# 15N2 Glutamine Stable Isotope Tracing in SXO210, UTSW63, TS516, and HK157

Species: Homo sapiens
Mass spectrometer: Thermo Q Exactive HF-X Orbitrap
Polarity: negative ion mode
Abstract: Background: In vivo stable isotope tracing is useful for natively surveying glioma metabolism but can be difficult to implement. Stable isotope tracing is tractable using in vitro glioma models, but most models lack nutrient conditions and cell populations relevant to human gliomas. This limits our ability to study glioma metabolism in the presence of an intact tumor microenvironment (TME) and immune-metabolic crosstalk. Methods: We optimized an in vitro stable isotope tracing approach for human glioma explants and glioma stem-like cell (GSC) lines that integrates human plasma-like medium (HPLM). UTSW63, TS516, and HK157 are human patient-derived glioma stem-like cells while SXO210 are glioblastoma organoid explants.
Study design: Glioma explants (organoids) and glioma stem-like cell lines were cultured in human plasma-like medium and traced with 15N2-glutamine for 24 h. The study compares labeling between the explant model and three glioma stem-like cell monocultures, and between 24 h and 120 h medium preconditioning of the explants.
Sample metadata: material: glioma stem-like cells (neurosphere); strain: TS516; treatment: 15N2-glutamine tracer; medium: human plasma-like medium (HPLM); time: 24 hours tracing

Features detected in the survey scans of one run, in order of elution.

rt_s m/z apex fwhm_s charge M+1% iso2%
110 153.020 1.8e5 68 - - -
110 212.075 7.4e4 46 - - -
110 96.009 7.2e4 85 - - -
110 156.005 6.5e4 43 - - -
110 198.014 5.0e4 37 - - -
110 164.049 4.9e4 83 - - -
111 102.056 8.9e4 28 - - -
111 194.020 5.0e4 20 - - -
111 332.174 4.2e4 7 - - -
112 185.027 6.5e5 9 1 8 -
112 94.963 2.1e5 23 - - -
112 160.015 2.0e5 27 - - -
112 197.049 1.5e5 6 - - -
112 164.994 1.2e5 143 - - -
112 115.920 1.1e5 8 - - -
112 196.026 9.4e4 54 - - -
112 138.942 5.4e4 22 - - -
112 143.035 5.3e4 103 - - -
112 429.333 4.3e4 5 - - -
112 305.033 3.5e4 27 - - -
114 285.126 4.0e5 14 1 20 -
114 207.066 3.7e5 7 - - -
114 195.042 1.8e5 185 - - -
114 208.000 1.5e5 65 - - -
114 184.026 1.0e5 28 - - -
114 384.828 7.0e4 7 - - -
114 402.305 5.1e4 28 - - -
114 114.010 5.1e4 35 - - -
114 225.149 5.0e4 7 - - -
114 228.205 4.0e4 9 - - -
115 136.991 1.1e5 54 - - -
115 145.087 1.0e5 7 - - -
115 136.045 9.0e4 33 - - -
115 96.985 8.1e4 40 - - -
115 264.158 6.9e4 8 - - -
115 185.057 6.8e4 66 - - -
115 314.197 6.1e4 7 - - -
115 159.102 6.1e4 9 - - -
115 109.025 5.6e4 29 - - -
115 87.047 5.5e4 14 - - -
115 84.009 5.1e4 12 - - -
115 307.112 4.6e4 8 - - -
115 157.006 4.0e4 33 - - -
116 94.998 2.0e5 18 - - -
116 241.039 1.2e5 40 - - -
116 212.078 1.0e5 27 - - -
116 342.228 9.3e4 31 - - -
116 241.574 7.4e4 14 - - -
116 249.579 4.8e4 9 - - -
116 165.040 4.7e4 7 - - -
116 155.037 4.6e4 58 - - -
116 123.020 4.4e4 22 - - -
116 160.935 4.0e4 12 - - -
116 120.020 3.8e4 17 - - -
117 167.020 1.7e5 48 - - -
117 237.124 9.0e4 36 - - -
117 249.078 8.3e4 17 - - -
117 599.320 6.1e4 20 - - -
117 245.021 5.3e4 17 - - -
117 173.118 4.8e4 10 - - -
117 214.026 3.9e4 13 - - -
117 234.064 3.9e4 12 - - -
118 125.996 2.3e5 7 - - -
118 497.167 7.6e4 18 - - -
118 99.020 7.1e4 21 - - -
118 522.284 5.9e4 30 - - -
118 187.026 4.7e4 22 - - -
118 141.937 4.5e4 7 - - -
119 121.031 6.1e5 109 - - -
119 160.010 3.3e5 39 - - -
119 96.977 3.3e5 22 - - -
119 100.004 2.2e5 328 - - -
119 188.951 2.1e5 6 - - -
119 163.015 1.5e5 7 - - -
119 120.035 1.3e5 45 - - -
119 190.948 1.3e5 6 - - -
119 213.018 1.2e5 32 - - -
119 272.032 1.2e5 25 - - -
119 156.998 1.2e5 38 - - -
119 167.994 1.1e5 60 - - -
119 204.005 1.1e5 63 - - -
119 158.911 9.2e4 73 - - -
119 160.911 9.0e4 31 - - -
119 183.013 7.1e4 12 - - -
119 78.967 6.2e4 13 - - -
119 108.983 5.4e4 42 - - -
119 203.021 5.4e4 15 - - -
119 187.097 4.7e4 14 - - -
119 134.036 4.7e4 21 - - -
119 154.087 4.6e4 14 - - -
119 179.056 3.8e4 72 - - -
119 235.037 3.7e4 29 - - -
120 95.980 4.8e5 44 - - -
120 137.024 3.7e5 7 - - -
120 199.007 3.5e5 6 - - -
120 251.032 2.4e5 180 - - -
120 115.053 1.9e5 5 - - -
120 452.278 1.4e5 30 - - -
120 115.099 1.2e5 9 - - -
120 255.087 1.1e5 10 - - -
120 351.038 9.5e4 154 - - -
120 99.009 8.1e4 30 - - -
120 176.010 7.1e4 30 - - -
120 159.066 6.6e4 16 - - -
120 93.034 6.1e4 5 - - -
120 176.994 5.3e4 51 - - -
120 261.016 3.7e4 9 - - -
120 305.215 3.6e4 12 - - -
122 217.026 4.0e5 16 1 11 -
122 241.072 2.9e5 13 - - -
122 190.016 2.8e5 12 - - -
122 228.160 2.3e5 7 - - -
122 367.052 2.0e5 184 - - -
122 163.076 1.9e5 6 - - -
122 157.087 1.5e5 10 - - -
122 391.285 1.3e5 14 1 40 -
122 109.942 8.9e4 37 - - -
122 524.299 8.4e4 27 - - -
122 183.102 8.1e4 9 - - -
122 115.073 7.7e4 5 - - -
122 358.223 6.9e4 9 - - -
122 185.998 6.0e4 16 - - -
122 225.007 6.0e4 10 - - -
122 597.304 5.2e4 21 - - -
122 465.249 4.6e4 13 - - -
122 180.005 3.8e4 8 - - -
123 299.026 8.0e4 43 - - -
123 360.239 4.8e4 7 - - -
123 110.024 4.6e4 28 - - -
123 168.977 4.6e4 104 - - -
123 113.061 3.8e4 35 - - -
124 204.124 5.2e5 7 1 8 -
124 135.045 4.5e4 23 - - -
124 198.965 4.2e4 20 - - -
124 223.032 4.0e4 21 - - -
125 174.963 4.8e4 20 - - -
125 165.040 3.4e4 12 - - -
126 121.040 4.2e5 6 - - -
126 168.948 1.8e5 13 - - -
126 422.327 9.4e4 21 - - -
126 134.996 9.1e4 23 - - -
126 136.993 4.3e4 22 - - -
126 791.564 4.1e4 20 - - -
126 162.982 3.6e4 22 - - -
127 148.015 1.6e5 78 - - -
127 159.031 9.4e4 27 - - -
127 116.959 5.0e4 19 - - -
127 188.010 4.9e4 34 - - -
127 199.951 3.9e4 12 - - -
127 225.006 3.4e4 35 - - -
129 72.009 1.9e5 69 - - -
129 296.006 4.6e4 50 - - -
131 171.012 4.5e5 24 1 10 -
132 125.001 1.8e5 5 - - -
132 135.986 6.1e4 7 - - -
132 205.159 3.5e4 6 - - -
132 222.977 3.4e4 6 - - -
133 224.021 5.0e5 262 - - -
133 166.016 7.9e4 14 - - -
133 169.000 3.7e4 57 - - -
133 164.035 3.7e4 28 - - -
134 384.986 8.0e4 27 - - -
134 384.983 6.4e4 16 - - -
134 180.926 3.8e4 40 - - -
136 168.993 8.6e4 15 - - -
136 213.018 8.3e4 8 - - -
136 160.949 6.7e4 82 - - -
136 229.112 4.4e4 44 - - -
136 174.963 4.1e4 19 - - -
137 169.030 1.9e5 9 - - -
137 94.998 1.6e5 20 - - -
137 125.025 1.6e5 8 - - -
137 385.110 1.1e5 20 - - -
137 185.057 5.4e4 34 - - -
137 94.979 5.4e4 6 - - -
137 187.134 5.3e4 45 - - -
137 239.059 5.2e4 26 - - -
137 243.016 4.1e4 27 - - -
137 168.978 3.5e4 33 - - -
138 146.025 4.4e4 15 - - -
138 104.021 3.9e4 8 - - -
139 160.015 2.0e5 10 1 15 -
140 185.006 4.1e4 17 - - -
141 224.863 8.0e4 14 - - -
141 139.975 6.3e4 33 - - -
141 185.998 6.3e4 24 - - -
141 174.964 5.9e4 20 - - -
141 112.051 4.5e4 38 - - -
141 95.986 4.5e4 33 - - -
141 220.037 4.0e4 30 - - -
141 112.004 3.5e4 15 - - -
143 212.016 5.9e4 6 - - -
144 74.025 5.5e4 41 - - -
144 71.014 3.9e4 31 - - -
144 247.524 3.7e4 14 - - -
144 134.925 3.5e4 21 - - -
145 384.833 9.8e4 23 - - -
145 211.965 7.9e4 21 - - -
145 73.018 6.1e4 23 - - -
145 228.983 4.0e4 23 - - -
146 173.515 7.8e4 5 - - -
146 100.985 6.2e4 30 - - -
146 94.979 6.1e4 13 - - -
146 155.071 4.8e4 19 - - -
146 101.042 4.3e4 30 - - -
146 109.026 3.9e4 9 - - -
146 298.156 3.8e4 11 - - -
146 115.003 3.8e4 44 - - -
146 214.027 3.6e4 13 - - -
146 117.955 3.5e4 8 - - -
147 100.961 2.6e5 12 - - -
147 73.030 5.1e4 25 - - -
147 150.988 4.6e4 30 - - -
147 384.991 3.8e4 23 - - -
147 163.076 3.7e4 15 - - -
148 241.083 2.6e5 28 - - -
148 74.962 5.3e4 64 - - -
148 160.935 4.4e4 61 - - -
148 80.012 4.1e4 14 - - -
150 184.984 3.9e4 35 - - -
150 144.975 3.9e4 50 - - -
150 120.020 3.8e4 9 - - -
151 134.007 1.1e5 23 - - -
151 212.027 4.9e4 16 - - -
151 91.040 3.4e4 22 - - -
152 160.015 2.0e5 16 - - -
152 301.104 6.5e4 26 - - -
152 110.024 3.5e4 6 - - -
153 125.035 2.0e5 27 - - -
153 181.009 4.0e4 43 - - -
153 140.971 3.5e4 11 - - -
154 114.936 6.6e5 6 - - -
154 168.986 1.9e5 13 - - -
154 94.964 1.5e5 23 - - -
154 224.862 8.5e4 18 - - -
154 279.056 4.7e4 25 - - -
154 136.012 4.4e4 40 - - -
154 108.983 3.5e4 18 - - -
155 182.988 5.4e4 69 - - -
155 308.891 3.7e4 11 - - -
155 165.078 3.7e4 8 - - -
155 304.078 3.6e4 27 - - -
157 277.059 1.3e5 29 - - -
157 230.916 3.7e4 29 - - -
157 271.105 3.5e4 34 - - -
158 114.936 7.2e5 7 - - -
158 116.934 3.4e5 11 - - -
158 149.905 7.1e4 8 - - -
158 94.984 5.5e4 14 - - -
158 158.871 4.4e4 7 - - -
158 125.006 4.0e4 16 - - -
158 186.991 3.6e4 69 - - -
159 94.998 1.6e5 15 - - -
159 166.016 7.0e4 13 - - -
159 190.895 6.9e4 48 - - -
159 73.041 6.4e4 64 - - -
159 137.996 6.2e4 53 - - -
159 185.057 5.3e4 22 - - -
159 192.903 5.0e4 75 - - -
159 101.080 4.8e4 30 - - -
159 109.025 4.7e4 51 - - -
159 305.033 3.9e4 12 - - -
159 141.048 3.8e4 63 - - -
159 133.992 3.8e4 9 - - -
159 87.047 3.5e4 8 - - -
160 200.912 8.3e4 121 - - -
160 160.969 5.0e4 65 - - -
160 229.112 4.5e4 26 - - -
160 197.958 4.0e4 32 - - -
160 164.049 3.9e4 28 - - -
161 385.111 1.0e5 14 - - -
161 384.986 8.2e4 19 - - -
161 225.007 5.1e4 46 - - -
161 122.967 3.8e4 20 - - -
162 166.054 7.3e5 80 - - -
162 125.025 1.9e5 15 - - -
162 139.938 9.7e4 88 - - -
162 198.965 6.3e4 28 - - -
162 214.145 6.0e4 15 - - -
162 212.016 6.0e4 18 - - -
162 220.944 5.7e4 42 - - -
162 223.030 5.3e4 15 - - -
162 131.071 4.7e4 21 - - -
162 229.041 3.6e4 15 - - -
164 184.938 9.1e4 133 - - -
164 177.983 3.6e4 21 - - -
165 159.066 3.6e4 28 - - -
166 321.027 6.0e4 85 - - -
166 185.998 5.7e4 15 - - -
167 168.948 1.7e5 14 - - -
167 168.985 9.7e4 6 - - -
167 158.989 7.5e4 86 - - -
167 88.048 4.2e4 58 - - -
167 162.960 3.9e4 49 - - -
167 136.018 3.5e4 15 - - -
168 103.921 8.8e4 8 - - -
168 223.030 7.7e4 9 - - -
168 241.885 4.2e4 20 - - -
169 105.920 2.2e5 7 - - -
169 94.963 1.7e5 21 - - -
169 77.014 5.1e4 103 - - -
169 228.983 4.5e4 18 - - -
169 384.989 4.2e4 11 - - -
169 212.874 4.1e4 55 - - -
169 187.026 4.0e4 15 - - -
171 101.042 5.6e4 57 - - -
171 173.515 4.9e4 73 - - -
171 131.035 4.8e4 61 - - -
171 135.045 4.6e4 32 - - -
172 155.947 5.4e4 25 - - -
172 158.126 3.7e4 19 - - -
172 355.055 3.6e4 19 - - -
173 116.080 4.4e4 19 - - -
173 142.004 3.6e4 48 - - -
174 150.056 6.8e4 16 - - -
174 116.043 4.4e4 14 - - -
174 296.006 4.2e4 7 - - -
174 134.925 3.9e4 37 - - -
174 262.872 3.6e4 39 - - -
175 125.025 2.2e5 16 - - -
175 94.998 1.7e5 18 - - -
175 385.110 9.5e4 19 - - -
175 166.051 8.5e4 15 - - -
175 130.957 6.5e4 44 - - -
175 386.977 5.2e4 168 - - -
175 185.998 5.2e4 11 - - -
175 376.034 4.4e4 12 - - -
175 164.049 4.1e4 19 - - -
175 114.010 3.6e4 68 - - -
175 269.043 3.5e4 19 - - -
175 76.983 3.4e4 12 - - -
176 92.928 1.6e5 138 - - -
176 116.962 5.4e4 74 - - -
176 154.936 4.9e4 91 - - -
176 193.015 4.2e4 64 - - -
176 250.906 3.4e4 6 - - -
178 224.863 8.5e4 33 - - -
178 136.017 5.3e4 16 - - -
178 300.891 3.7e4 74 - - -
179 115.040 6.6e5 20 - - -
179 168.066 2.7e5 19 - - -
179 212.017 1.4e5 11 - - -
179 220.887 1.2e5 91 - - -
179 229.042 7.7e4 30 - - -
179 211.965 7.0e4 9 - - -
179 254.906 6.6e4 40 - - -
179 238.901 5.1e4 23 - - -
179 184.965 4.3e4 9 - - -
179 136.969 4.2e4 33 - - -
179 222.977 4.1e4 8 - - -
179 108.983 4.0e4 7 - - -
180 124.974 2.0e5 6 - - -
180 94.964 1.6e5 9 - - -
180 246.057 7.4e4 85 - - -
180 135.986 7.0e4 8 - - -
180 125.007 5.8e4 12 - - -
180 277.184 5.4e4 84 - - -
180 73.030 4.6e4 6 - - -
180 213.186 4.2e4 76 - - -
180 137.035 3.4e4 32 - - -
180 218.030 3.4e4 11 - - -
181 391.005 8.6e4 26 - - -
181 185.082 7.2e4 33 - - -
181 87.047 5.1e4 29 - - -
181 124.991 4.8e4 64 - - -
181 155.037 3.9e4 46 - - -
181 113.952 3.7e4 32 - - -
181 139.015 3.4e4 21 - - -
182 160.015 2.0e5 56 - - -
182 375.031 1.1e5 29 - - -
182 258.921 1.0e5 144 - - -
182 136.044 8.3e4 23 - - -
182 126.009 8.0e4 30 - - -
182 355.044 6.1e4 36 - - -
182 185.057 6.1e4 19 - - -
182 223.031 5.5e4 16 - - -
182 110.899 5.4e4 74 - - -
182 223.099 4.7e4 25 - - -
182 186.041 4.7e4 34 - - -
182 229.112 4.3e4 23 - - -
182 185.005 3.8e4 8 - - -
183 72.993 5.8e5 8 - - -
183 93.009 1.3e5 164 - - -
183 260.879 4.8e4 92 - - -
183 83.025 4.6e4 62 - - -
183 151.015 3.4e4 9 - - -
185 125.024 1.8e5 13 - - -
185 210.913 1.8e5 109 - - -
185 150.002 3.6e4 35 - - -
186 168.948 1.8e5 12 - - -
186 166.016 1.0e5 29 - - -
186 94.997 1.0e5 8 - - -
186 108.902 8.1e4 39 - - -
186 152.986 7.1e4 12 - - -
186 168.050 5.0e4 84 - - -
186 132.946 4.1e4 74 - - -
186 76.957 3.8e4 87 - - -
186 367.033 3.4e4 19 - - -
187 270.935 9.8e4 78 - - -
187 160.512 5.7e4 37 - - -
